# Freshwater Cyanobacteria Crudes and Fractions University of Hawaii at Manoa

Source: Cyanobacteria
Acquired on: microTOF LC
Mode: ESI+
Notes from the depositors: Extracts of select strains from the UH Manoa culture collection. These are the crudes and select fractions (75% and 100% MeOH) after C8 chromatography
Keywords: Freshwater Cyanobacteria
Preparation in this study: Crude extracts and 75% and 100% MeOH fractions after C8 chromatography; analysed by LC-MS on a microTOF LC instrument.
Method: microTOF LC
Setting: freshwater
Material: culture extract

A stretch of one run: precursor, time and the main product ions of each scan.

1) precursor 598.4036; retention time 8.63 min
strong (>30%): 598.403
weak (<5%): 188.077 189.118 239.232 285.270 291.190 311.287 313.273 319.088 324.853 331.226 347.168 387.734 399.164 495.292 501.354 510.272 581.409 593.289 595.698 596.395 596.454

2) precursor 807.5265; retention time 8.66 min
strong (>30%): 705.426 719.437 807.524
medium (5-30%): 311.264 325.235 425.178 469.212 495.295 497.304 554.308 563.469 567.315 637.399 638.393 678.435 706.432 707.432 720.443 721.441 789.516 790.523 805.517

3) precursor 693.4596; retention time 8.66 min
strong (>30%): 693.459
medium (5-30%): 211.100 437.213 505.353 506.361 691.444
weak (<5%): 212.087 227.132 239.233 315.273 347.240 370.299 381.110 393.302 427.280 483.364 484.176 484.364 503.334 507.357 690.241 690.436

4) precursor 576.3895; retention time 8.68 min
strong (>30%): 576.389
medium (5-30%): 573.454
weak (<5%): 228.124 241.099 251.210 253.154 272.212 289.149 296.297 339.291 420.821 430.924 441.295 486.367 493.068 513.387 518.426 521.333 528.943 533.339 558.446 574.454

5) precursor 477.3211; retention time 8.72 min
strong (>30%): 477.321
medium (5-30%): 365.196
weak (<5%): 153.057 271.183 293.173 305.169 313.296 339.127 355.340 366.209 377.089 391.219 393.163 416.342 437.300 439.248 441.509 446.357 460.310 473.394 474.382 475.341

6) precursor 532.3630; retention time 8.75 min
strong (>30%): 255.137 532.360
medium (5-30%): 237.132 256.139 529.383 530.397
weak (<5%): 247.185 259.153 275.134 279.156 284.990 299.130 303.179 325.232 337.251 348.655 364.349 473.339 475.380 488.436 488.661 493.389

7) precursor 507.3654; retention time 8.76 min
strong (>30%): 507.366
medium (5-30%): 227.095 242.874 269.140 271.120 281.108 313.284 314.267 335.214 337.216 342.210 374.173 461.350 463.296 465.340 466.333 489.437 497.693 501.198 503.367 504.415 505.367

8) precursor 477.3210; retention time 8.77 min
strong (>30%): 477.320
medium (5-30%): 305.173 365.200 475.350
weak (<5%): 153.057 177.078 196.054 253.072 303.259 314.052 316.214 343.154 366.204 368.204 375.209 405.365 411.110 417.302 418.310 419.319 457.347 474.364

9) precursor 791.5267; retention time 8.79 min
strong (>30%): 789.517 791.523
medium (5-30%): 198.984 291.201 341.267 435.169 439.275 495.291 509.273 510.272 521.318 537.293 567.349 626.392 678.429 692.456 704.806 775.950 777.126 787.585 788.029 788.560

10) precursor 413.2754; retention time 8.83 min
strong (>30%): 301.144
medium (5-30%): 242.288 302.148 303.159 320.855 326.268 348.107 410.481 411.347
weak (<5%): 278.900 284.797 287.201 356.278 364.836 369.232 410.322

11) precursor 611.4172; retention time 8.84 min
strong (>30%): 611.418
medium (5-30%): 177.095 251.129 275.214 294.058 333.208 337.087 339.186 348.107 349.763 354.271 362.198 394.289 413.265 444.219 475.366 490.227 501.226 507.335 516.222 608.540 609.463

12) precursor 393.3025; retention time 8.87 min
strong (>30%): 149.025 393.299
medium (5-30%): 281.178
weak (<5%): 99.051 150.028 151.029 282.178 285.184 305.247 344.194 350.287 390.329

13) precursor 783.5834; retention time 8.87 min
strong (>30%): 393.302 413.269
medium (5-30%): 394.303 414.272
weak (<5%): 301.145

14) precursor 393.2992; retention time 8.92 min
strong (>30%): 391.279 393.297
medium (5-30%): 149.028 215.180 223.211 252.171 279.151 281.172 307.232 343.095 376.247 390.312
weak (<5%): 281.033 289.203 375.308

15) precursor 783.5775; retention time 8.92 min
strong (>30%): 391.285 393.298 413.266 414.272
medium (5-30%): 189.022 279.170 301.142 392.288 394.302 415.261 611.461 613.481 614.479 681.427 767.701 779.554 780.521
weak (<5%): 634.411 661.393 739.285 767.503 782.077

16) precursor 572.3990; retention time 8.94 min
strong (>30%): 572.400
medium (5-30%): 202.126 248.130 266.142 400.243 460.270 512.373 513.370
weak (<5%): 230.112 247.105 273.078 371.232 387.266 401.259 417.129 437.273 461.278 477.383 514.410 569.413 569.847 570.491

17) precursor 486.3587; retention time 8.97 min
strong (>30%): 486.357
medium (5-30%): 374.232 483.355 484.360
weak (<5%): 208.059 247.125 303.157 331.156 371.182 375.237 376.247 385.203 400.337 405.738 408.928 433.376 439.315 441.298 443.265 459.353 469.312 470.445

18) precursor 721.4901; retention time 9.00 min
strong (>30%): 719.584 721.494
medium (5-30%): 239.133 255.105 257.152 505.349 511.425 525.285 533.387 546.832 551.497 671.943 678.420 692.791 717.585 718.582 718.769
weak (<5%): 407.100 449.798 519.370 551.339 707.957

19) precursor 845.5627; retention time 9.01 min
strong (>30%): 567.261 571.224 845.565
medium (5-30%): 413.277 427.279 455.295 523.269 524.274 535.240 538.256 549.254 565.255 566.247 568.260 617.505 619.531 620.542 827.542 841.818 842.069 842.313 843.552

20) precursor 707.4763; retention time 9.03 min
strong (>30%): 707.474
medium (5-30%): 281.229 423.207 427.115 511.414 520.378 533.386 704.500 705.788
weak (<5%): 330.704 351.235 414.269 424.201 519.363 527.332 551.343 607.380 682.461 698.811 700.615 704.857 705.129

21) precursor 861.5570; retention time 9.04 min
strong (>30%): 539.264 540.273 583.258 817.574 861.558
medium (5-30%): 441.292 466.238 469.338 503.248 509.220 521.251 535.245 537.257 538.261 541.279 565.250 566.245 582.253 584.267 791.498 818.559 859.538

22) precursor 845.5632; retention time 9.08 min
strong (>30%): 539.264 549.251 567.266 571.221 845.564
medium (5-30%): 477.273 495.280 504.243 523.267 524.281 550.253 565.240 566.257 568.266 569.256 572.236 619.525 620.531 827.559 842.080 842.571 843.544

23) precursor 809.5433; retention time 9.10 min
strong (>30%): 707.440 708.438 807.522 809.544
medium (5-30%): 217.111 495.294 497.299 567.316 595.356 625.390 628.372 641.915 679.413 680.435 694.496 721.461 743.520 791.540 797.516 803.776 806.532 808.032

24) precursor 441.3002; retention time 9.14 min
strong (>30%): 441.300
medium (5-30%): 315.158
weak (<5%): 164.109 243.282 246.164 286.273 291.194 301.151 304.201 312.754 316.162 317.178 324.130 325.140 332.271 338.165 371.158 376.272 438.327 438.500 439.202 439.378

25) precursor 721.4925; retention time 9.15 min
strong (>30%): 721.492
medium (5-30%): 437.217 533.382 534.382 719.587
weak (<5%): 211.098 246.109 261.168 305.186 365.250 409.754 423.257 438.214 511.402 620.455 628.883 674.507 707.437 708.941 717.587 718.606 719.200

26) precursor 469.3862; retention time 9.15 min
strong (>30%): 469.388
medium (5-30%): 192.067 270.243 329.257 407.203 428.322 449.109
weak (<5%): 110.941 191.219 217.882 231.943 264.185 329.135 335.124 341.114 420.795 424.346 427.290 450.421 465.425 466.361 467.356

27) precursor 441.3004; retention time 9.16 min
strong (>30%): 441.301
medium (5-30%): 315.155
weak (<5%): 239.153 260.859 262.953 303.168 316.169 372.116 396.291 401.281 402.291 403.327 425.214 438.220 438.313 438.470 439.327 439.502

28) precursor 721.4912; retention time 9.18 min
strong (>30%): 719.579 721.495
medium (5-30%): 100.861 211.104 237.107 266.157 274.246 304.167 305.175 437.211 489.310 500.228 542.666 547.466 561.976 627.445 664.890 699.603 709.417 717.560 718.595 719.972

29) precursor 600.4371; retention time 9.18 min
strong (>30%): 173.151 222.222 238.218 261.093 282.285 284.227 293.234 303.101 314.149 320.242 321.109 365.201 372.255 387.284 415.299 421.253 441.343 528.474 545.342 555.061 578.400 597.440

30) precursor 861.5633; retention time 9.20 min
strong (>30%): 441.300 539.267 861.561
medium (5-30%): 442.304 503.245 504.250 521.230 538.260 540.270 565.247 582.247 583.252 584.256 817.564 859.547
weak (<5%): 443.302 465.229 466.234 509.221 541.279 818.568
